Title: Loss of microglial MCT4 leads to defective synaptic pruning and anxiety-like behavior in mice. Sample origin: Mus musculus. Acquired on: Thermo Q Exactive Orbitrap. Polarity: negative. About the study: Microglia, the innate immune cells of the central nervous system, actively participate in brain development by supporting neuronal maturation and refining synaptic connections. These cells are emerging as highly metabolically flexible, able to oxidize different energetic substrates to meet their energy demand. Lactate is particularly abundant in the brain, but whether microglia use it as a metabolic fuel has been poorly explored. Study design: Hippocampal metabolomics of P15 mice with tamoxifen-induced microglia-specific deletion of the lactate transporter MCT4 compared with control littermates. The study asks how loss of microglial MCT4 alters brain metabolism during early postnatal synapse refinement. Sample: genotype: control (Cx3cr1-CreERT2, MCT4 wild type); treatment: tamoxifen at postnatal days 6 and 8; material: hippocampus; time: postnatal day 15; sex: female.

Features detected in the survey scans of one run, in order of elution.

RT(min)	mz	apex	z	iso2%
2.75	797.533	2.3e4	1	-
2.75	878.496	1.1e4	-	-
2.75	804.576	1.1e4	1	-
2.75	790.561	9.0e3	-	-
2.75	844.606	8.6e3	1	-
2.75	742.539	8.3e3	1	-
2.75	816.575	6.8e3	-	-
2.75	882.526	5.3e3	-	-
2.75	820.561	4.8e3	-	-
2.75	313.165	4.7e3	-	-
2.75	397.254	4.4e3	-	-
2.75	221.066	4.3e3	-	-
2.75	203.093	4.3e3	-	-
2.75	224.093	4.2e3	-	-
2.75	321.210	4.1e3	-	-
2.75	345.155	3.4e3	-	-
2.76	794.546	7.8e3	-	-
2.76	802.559	5.9e3	-	-
2.76	830.590	5.8e3	-	-
2.76	750.542	4.9e3	-	-
2.76	204.088	4.8e3	-	-
2.76	618.484	4.5e3	-	-
2.77	415.306	1.2e4	-	-
2.77	155.978	3.7e3	-	-
2.77	117.054	3.6e3	-	-
2.78	267.233	5.3e4	1	-
2.78	791.563	5.0e3	-	-
2.79	766.512	5.4e3	-	-
2.79	393.312	4.2e3	-	-
2.80	115.002	4.6e3	-	-
2.80	777.548	3.2e3	-	-
2.81	116.971	6.2e3	-	-
2.81	392.319	6.2e3	-	-
2.81	378.303	5.6e3	-	-
2.81	513.237	4.0e3	-	-
2.81	767.543	3.8e3	-	-
2.81	796.545	3.5e3	-	-
2.81	116.924	9.3e3	-	-
2.81	485.271	5.7e3	-	-
2.81	207.011	4.5e3	-	-
2.81	108.900	4.5e3	-	-
2.82	598.370	4.7e3	-	-
2.82	299.149	4.1e3	-	-
2.82	135.044	3.9e3	-	-
2.82	557.320	3.4e3	-	-
2.83	552.273	3.4e4	1	-
2.83	661.559	2.3e4	-	-
2.83	367.242	1.5e4	-	-
2.83	377.271	5.9e3	-	-
2.83	701.511	4.6e3	-	-
2.83	421.148	3.8e3	-	-
2.83	309.174	3.5e3	-	-
2.84	315.145	3.9e3	-	-
2.84	301.129	3.2e3	-	-
2.85	85.028	4.8e3	-	-
2.85	755.526	4.7e3	-	-
2.85	389.357	3.5e3	-	-
2.86	391.287	5.8e3	-	-
2.87	80.915	4.8e3	-	-
2.87	271.119	4.3e3	-	-
2.87	276.053	4.0e3	-	-
2.87	167.020	5.3e3	-	-
2.87	547.421	4.4e3	-	-
2.88	172.957	8.9e3	-	-
2.88	238.084	5.8e3	-	-
2.88	117.044	4.9e3	-	-
2.88	241.084	4.8e3	-	-
2.88	122.071	4.4e3	-	-
2.89	641.570	5.9e3	-	-
2.89	612.385	5.7e3	-	-
2.89	701.537	5.6e3	-	-
2.89	119.945	4.7e3	-	-
2.89	389.350	4.6e3	-	-
2.89	299.044	4.6e3	-	-
2.89	537.383	4.3e3	-	-
2.89	115.002	4.2e3	-	-
2.89	365.288	4.0e3	-	-
2.89	795.548	3.8e3	-	-
2.91	125.023	4.4e3	-	-
2.91	92.032	3.6e3	-	-
2.92	748.522	1.4e4	-	-
2.93	128.011	2.3e4	-	-
2.93	154.027	1.2e4	-	-
2.93	212.057	1.1e4	-	-
2.93	177.041	9.2e3	-	-
2.93	132.006	8.9e3	-	-
2.93	146.022	8.4e3	-	-
2.93	227.068	7.9e3	-	-
2.93	171.041	7.8e3	-	-
2.93	251.105	7.7e3	-	-
2.93	207.042	7.4e3	-	-
2.93	114.008	7.3e3	-	-
2.93	211.036	7.2e3	-	-
2.93	174.030	6.8e3	-	-
2.93	197.046	6.8e3	-	-
2.93	151.061	6.6e3	-	-
2.93	202.036	6.6e3	-	-
2.93	221.057	6.1e3	-	-
2.93	170.010	6.0e3	-	-
2.93	164.082	5.7e3	-	-
